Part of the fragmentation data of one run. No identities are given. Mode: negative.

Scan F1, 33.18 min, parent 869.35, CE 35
837.06	999
707.10	366
838.12	320
851.15	168
805.15	141
675.17	138
819.16	84
668.11	69
806.25	66
710.08	56
689.18	55
708.14	45
777.17	39
850.53	37

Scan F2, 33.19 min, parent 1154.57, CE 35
1108.22	999
1106.27	92
1048.25	63

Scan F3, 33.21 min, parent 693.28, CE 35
536.04	999
537.08	170
504.11	45
675.06	30

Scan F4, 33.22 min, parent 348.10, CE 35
206.95	999
303.99	944
290.89	343
305.08	82
278.81	75
208.05	40
280.92	21

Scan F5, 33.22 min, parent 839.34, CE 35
807.27	999
617.12	940
618.20	397
808.33	322
585.08	319
805.18	291
806.40	200
821.19	155
586.09	126
520.19	77
822.24	59
789.13	59
791.48	36
677.10	36

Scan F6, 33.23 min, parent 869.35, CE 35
837.11	999
838.21	318
805.23	288
707.07	234
850.91	169
806.39	112
675.25	95
852.06	75
712.32	75
819.10	72
668.16	64
820.15	52
777.18	49
689.23	41

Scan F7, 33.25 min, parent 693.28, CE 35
536.10	999
537.06	173
504.06	49
675.11	23

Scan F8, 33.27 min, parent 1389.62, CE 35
1063.52	999
1238.31	620
1065.21	474
1341.16	456
1342.69	441
1367.36	418
1226.58	415
1045.32	363
1352.13	333
1348.19	282
1222.37	272
1047.72	250
1352.92	218
1282.62	214

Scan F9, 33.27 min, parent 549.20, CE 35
387.15	999
388.28	195
386.14	55
488.05	33
503.06	27
479.78	24
504.03	21

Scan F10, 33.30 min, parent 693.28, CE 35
536.03	999
537.06	184
504.07	58
675.11	29
661.12	22
599.28	21

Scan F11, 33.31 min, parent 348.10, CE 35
304.04	999
207.00	970
290.86	384
278.99	67
305.11	55
208.07	48

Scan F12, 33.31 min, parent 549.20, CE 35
387.11	999
388.11	193
386.20	34
504.92	21

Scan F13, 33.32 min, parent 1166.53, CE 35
1120.22	999

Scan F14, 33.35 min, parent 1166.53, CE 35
1120.25	999

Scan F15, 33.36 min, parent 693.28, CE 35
536.07	999
537.20	216
599.40	47
504.14	45
335.13	33
661.12	32
675.20	27
631.12	26
645.56	22
633.24	21

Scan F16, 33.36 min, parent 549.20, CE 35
387.05	999
388.09	175
480.89	23

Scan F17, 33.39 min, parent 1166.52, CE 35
1120.24	999

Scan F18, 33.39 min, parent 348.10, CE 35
303.99	999
206.95	965
290.83	388
305.03	69
278.82	65
208.06	37
281.04	24

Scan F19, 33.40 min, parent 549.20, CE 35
387.10	999
388.10	167

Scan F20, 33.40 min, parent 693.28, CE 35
536.07	999
537.09	189
504.13	57
335.06	52
599.37	42
675.18	42
648.92	31
633.08	25
631.19	25
645.36	24
505.08	22
661.16	21
646.78	21

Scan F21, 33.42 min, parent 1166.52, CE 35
1120.26	999

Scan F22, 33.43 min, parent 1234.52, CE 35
1188.19	999
1142.42	131
1186.71	58
1185.84	44
1121.65	28
1120.23	24

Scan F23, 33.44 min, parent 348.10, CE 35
207.00	999
303.98	997
290.84	395
278.82	57
305.07	52
208.09	47
280.88	30

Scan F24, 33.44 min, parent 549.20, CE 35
387.13	999
388.14	191

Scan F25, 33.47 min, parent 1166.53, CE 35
1120.29	999

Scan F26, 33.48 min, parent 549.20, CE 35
387.07	999
388.20	158
386.06	37

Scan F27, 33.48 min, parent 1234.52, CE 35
1188.30	999
1185.97	92
1119.70	26
1186.64	26
1142.41	22
1172.99	22
1209.57	22
1190.41	22
1216.35	21

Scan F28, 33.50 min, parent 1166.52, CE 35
1120.29	999

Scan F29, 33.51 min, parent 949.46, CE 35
787.28	999
788.27	405
931.32	240
751.31	208
752.32	108
769.27	85
932.32	78
607.26	78
913.30	77
770.19	63
571.13	34
608.37	33
625.41	32

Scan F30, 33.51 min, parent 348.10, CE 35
304.04	999
206.98	993
290.83	386
305.14	56
278.89	54
208.00	43
280.99	22

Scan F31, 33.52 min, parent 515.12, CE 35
352.99	999
354.10	146
298.95	58
203.01	37
316.97	32
334.97	27
467.75	26
469.28	25
470.08	25

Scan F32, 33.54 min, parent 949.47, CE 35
787.32	999
788.29	380
751.27	286
931.28	195
769.34	97
607.25	78
752.29	75
932.32	75
913.25	64
770.44	32
625.31	31
914.34	30
608.38	22

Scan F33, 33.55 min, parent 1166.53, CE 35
1120.22	999

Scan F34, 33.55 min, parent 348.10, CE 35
207.01	999
303.98	969
290.82	400
305.11	79
278.84	69
208.07	38
280.89	25
302.82	21

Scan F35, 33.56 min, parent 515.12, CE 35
353.05	999
354.00	136
299.02	55
202.90	54
317.03	31
335.07	30
469.86	23

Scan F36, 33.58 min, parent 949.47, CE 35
787.31	999
788.28	417
751.26	279
931.29	205
752.31	109
769.38	86
932.29	64
607.36	64
913.34	54
770.35	53
625.34	30
914.46	25
608.22	24

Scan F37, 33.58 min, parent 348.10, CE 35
304.03	999
206.94	979
290.82	411
305.08	90
278.97	73
207.99	56

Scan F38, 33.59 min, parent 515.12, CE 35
352.98	999
354.08	139
299.04	47
203.04	45
469.85	26
317.00	26
335.03	23
173.08	20

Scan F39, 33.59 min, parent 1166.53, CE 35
1120.18	999

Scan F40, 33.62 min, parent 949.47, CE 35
787.35	999
788.31	372
751.32	238
931.30	158
769.31	108
607.32	102
752.29	93
932.33	69
913.26	62
625.37	40
770.45	32
914.34	32
608.35	25

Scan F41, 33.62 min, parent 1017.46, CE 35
971.26	999

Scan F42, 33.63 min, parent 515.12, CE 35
353.01	999
353.99	129
299.01	52
202.94	41
317.05	23
335.11	22

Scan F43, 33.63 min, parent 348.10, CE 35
304.02	999
206.99	897
290.85	350
305.10	86
278.82	80
208.06	38
280.92	29

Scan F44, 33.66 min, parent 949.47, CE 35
787.31	999
788.28	358
751.33	239
931.31	148
769.26	113
752.38	112
932.37	76
625.27	50
607.37	48
913.29	39
770.31	27
589.22	23

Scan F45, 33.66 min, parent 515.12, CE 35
352.97	999
354.09	140
298.96	40
203.08	37
316.99	23
335.07	22
255.06	20
469.81	20

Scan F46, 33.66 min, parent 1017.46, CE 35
971.33	999

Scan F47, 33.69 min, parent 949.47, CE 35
787.37	999
788.33	418
751.36	306
931.33	197
607.33	89
769.29	87
752.26	84
932.29	78
913.28	77
770.30	41
608.35	36
625.41	36
914.38	30

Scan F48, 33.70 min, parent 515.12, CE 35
353.02	999
354.09	154
298.89	35
203.00	35
317.00	28
335.08	25
255.04	23

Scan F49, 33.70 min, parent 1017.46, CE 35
971.35	999

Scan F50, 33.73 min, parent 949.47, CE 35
787.31	999
788.32	355
751.25	269
931.39	154
769.29	112
752.32	93
607.31	84
913.35	64
932.32	58
625.32	41
770.31	36
608.46	26

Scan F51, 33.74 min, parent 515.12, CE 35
352.99	999
354.12	141
202.98	52
299.00	47
316.98	26
335.10	23
255.07	22
172.99	20

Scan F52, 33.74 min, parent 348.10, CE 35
304.06	999
207.02	960
290.99	360
278.92	69
305.17	61
207.98	45
281.00	27

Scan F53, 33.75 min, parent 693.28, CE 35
536.04	999
537.09	110
599.34	49
631.17	43
673.11	41
504.18	28
659.22	27
674.12	25
675.41	24
661.14	23
600.40	20

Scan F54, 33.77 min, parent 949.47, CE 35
787.38	999
788.34	382
751.36	263
931.31	184
769.25	137
752.29	126
932.44	105
607.39	88
913.25	66
625.41	48
914.49	32
770.22	27
589.13	24

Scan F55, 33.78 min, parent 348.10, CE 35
304.02	999
206.96	907
290.85	334
305.04	68
278.97	59
208.05	41
280.84	26

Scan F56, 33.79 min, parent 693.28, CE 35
536.06	999
537.11	101
673.22	62
599.36	61
631.19	55
659.31	44
674.15	36
504.25	34
645.80	29
675.10	23
600.34	22
661.19	21
624.96	21
644.88	21

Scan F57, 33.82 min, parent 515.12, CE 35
353.04	999
354.08	161
299.05	82
202.99	76
316.96	47
335.09	34
469.62	28
255.03	25
173.03	23

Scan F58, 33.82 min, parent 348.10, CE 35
304.05	999
206.97	854
290.87	387
278.98	83
305.03	51
208.01	42
280.96	29

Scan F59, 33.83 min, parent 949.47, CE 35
787.35	999
788.39	417
931.32	210
751.31	166
769.26	112
607.31	79
752.34	78
932.27	56
770.30	48
913.31	46
625.38	37
904.42	34
903.69	28
901.35	27

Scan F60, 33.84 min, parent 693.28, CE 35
536.06	999
537.18	107
599.28	84
673.20	47
645.73	46
674.09	35
631.16	35
675.14	34
600.41	31
659.10	29
529.11	29
646.96	26
493.21	25
335.06	22

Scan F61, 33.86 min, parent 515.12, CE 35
353.01	999
354.07	162
298.92	119
202.96	86
317.10	53
335.02	48
255.12	40
173.07	30
469.92	28
179.06	25
204.03	21

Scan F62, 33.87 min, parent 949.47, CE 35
787.36	999
788.39	473
751.31	309
931.42	167
932.35	153
607.25	114
770.50	95
769.21	93
752.38	86
608.28	81
625.35	63
571.19	54
903.46	50
902.83	45

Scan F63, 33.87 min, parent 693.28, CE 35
536.09	999
537.13	118
599.43	97
659.10	52
631.10	50
675.10	48
673.08	42
645.97	37
632.11	37
649.18	33
504.38	32
529.13	31
335.11	30
646.74	27

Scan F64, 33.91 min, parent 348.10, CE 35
206.97	999
303.95	975
290.83	357
305.08	81
278.90	69
208.08	37

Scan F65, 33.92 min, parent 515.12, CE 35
352.98	999
354.04	144
299.05	91
203.03	85
317.05	77
335.12	49
255.05	44
467.77	30
172.97	28
469.95	23
178.97	21

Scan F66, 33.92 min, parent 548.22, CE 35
386.08	999
368.17	82
478.84	71
387.07	66
480.87	42
500.73	36
502.03	30
515.10	30
479.99	28
488.02	25

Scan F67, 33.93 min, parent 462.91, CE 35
404.82	999
405.90	147
403.75	117
218.90	67
419.19	63
220.99	61
301.29	35
160.88	32
394.98	32
415.29	25
162.96	25
417.98	24
286.74	23

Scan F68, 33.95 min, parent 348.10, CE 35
303.93	999
206.99	959
290.85	338
304.90	67
278.85	62
208.07	49
280.82	23

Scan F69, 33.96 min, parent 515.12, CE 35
353.05	999
354.02	170
298.96	106
202.96	72
316.90	63
335.06	48
173.05	35
255.05	34
467.90	26
469.84	20

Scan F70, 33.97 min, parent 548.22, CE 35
386.06	999
387.19	67
367.96	50
478.93	38
487.97	36
500.77	22

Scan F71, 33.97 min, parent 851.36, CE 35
749.14	999
750.29	334
587.21	186
588.22	62
819.20	57
803.28	52
833.30	47
834.33	31
805.53	28
831.88	28
569.08	28
775.24	23
689.11	22

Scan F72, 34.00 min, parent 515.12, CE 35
353.01	999
354.02	170
299.02	135
203.02	109
316.89	66
255.12	59
172.95	44
334.98	38
470.00	33
299.98	26
179.01	25
175.10	21

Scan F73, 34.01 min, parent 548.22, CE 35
386.03	999
387.02	90
487.89	53
368.11	44
478.88	40
502.84	31
457.95	29
503.96	25
480.75	21
342.18	21

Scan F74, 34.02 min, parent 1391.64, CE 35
1065.45	999
1047.23	741
1369.50	639
1048.11	585
1257.41	489
1066.64	357
1371.32	333
1227.65	313
1343.38	311
1230.29	254
1298.82	211
1303.64	186
1361.00	168
1258.46	163

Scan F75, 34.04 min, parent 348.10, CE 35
304.04	999
207.00	881
290.88	367
305.05	102
278.95	73
208.05	50
280.89	23

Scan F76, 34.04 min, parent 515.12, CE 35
353.00	999
354.05	156
299.02	111
202.94	98
316.98	80
335.04	63
255.05	48
172.92	36
178.90	30
300.11	25

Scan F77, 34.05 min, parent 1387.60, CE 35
1346.36	999
1348.42	832
1347.48	570
1365.63	308
1350.18	296
1349.15	226
1367.42	191
1339.02	177
1368.74	155
1366.57	143
1223.42	133
1225.22	132
929.38	114
1226.45	107

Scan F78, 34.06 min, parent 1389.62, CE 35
1367.50	999
1366.54	977
1341.73	959
1065.21	937
1348.42	736
1256.81	693
1226.51	667
1368.49	619
1047.24	613
885.33	532
1225.33	512
1257.77	479
1228.50	439
1372.20	381

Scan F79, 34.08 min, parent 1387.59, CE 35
1348.38	999
1346.53	686
1347.50	597
1367.49	559
1365.38	523
1368.42	390
1366.32	386
1349.41	311
1225.71	291
1252.52	187
1296.34	134
1350.07	130
1223.41	115
1253.47	110

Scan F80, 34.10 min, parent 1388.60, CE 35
1367.40	999
1347.45	921
1366.40	525
1368.49	481
1349.50	416
1365.24	374
1047.09	304
1341.98	267
1369.52	258
1348.39	197
1164.45	188
1350.61	180
1065.32	141
1255.38	138

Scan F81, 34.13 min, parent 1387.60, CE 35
1346.36	999
1348.40	824
1367.56	320
1347.21	247
1366.56	160
1225.48	160
1365.62	158
1368.53	122
1313.57	111
1349.36	106
1338.76	104
1357.45	90
1341.13	78
929.73	64

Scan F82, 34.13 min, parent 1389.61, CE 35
1368.61	999
1367.60	580
1047.30	512
1348.60	511
1342.05	434
1366.88	371
1370.54	347
1347.89	280
1340.99	266
1371.48	253
1369.53	241
1225.40	206
1343.63	183
1063.48	180

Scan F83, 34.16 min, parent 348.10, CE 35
304.05	999
206.99	939
290.89	352
278.93	66
305.17	56
208.11	33
280.97	21

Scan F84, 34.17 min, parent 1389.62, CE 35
1367.42	999
1369.37	791
1255.48	589
1227.52	588
1047.31	580
931.51	574
1370.37	487
1368.35	393
1297.82	373
1350.60	340
1348.05	320
1348.75	295
1226.68	279
1311.86	244

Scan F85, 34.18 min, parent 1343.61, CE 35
1211.44	999
1181.41	697
1212.43	528
1182.48	412
1209.35	336
1296.39	260
1210.53	239
1049.43	236
1179.37	223
1180.56	164
1050.47	121
887.36	81
1297.34	72
1047.41	57

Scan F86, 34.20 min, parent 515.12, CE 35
353.01	999
354.10	130
298.93	123
202.91	112
316.96	83
335.05	54
255.08	42
173.07	38
469.06	30
178.95	27
204.02	23

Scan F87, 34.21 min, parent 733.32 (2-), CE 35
710.20	999
687.20	415
1375.47	128
687.87	92
686.56	42
1376.52	25
596.65	24

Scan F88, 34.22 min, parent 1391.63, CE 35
1368.44	999
1370.73	680
1369.52	552
1047.44	403
1065.49	370
1344.06	316
1260.10	244
1229.61	215
1096.09	180
1048.28	177
1355.47	164
1366.17	140
1372.73	138
1343.05	126

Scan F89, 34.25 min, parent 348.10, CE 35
303.94	999
206.96	947
290.80	414
278.88	70
305.13	69
207.97	44

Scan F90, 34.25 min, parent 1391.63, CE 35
1369.33	999
1368.24	574
1228.57	553
1343.67	495
1048.02	485
1257.53	413
1370.08	403
1066.30	392
1362.60	335
1352.24	284
1226.26	279
1370.76	278
1229.56	243
1346.47	240

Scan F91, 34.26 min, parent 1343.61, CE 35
1211.36	999
1181.35	695
1212.44	559
1182.41	405
1296.32	404
1049.38	222
1297.45	136
1050.52	103
887.38	69
1209.47	36
1179.36	35
888.31	29
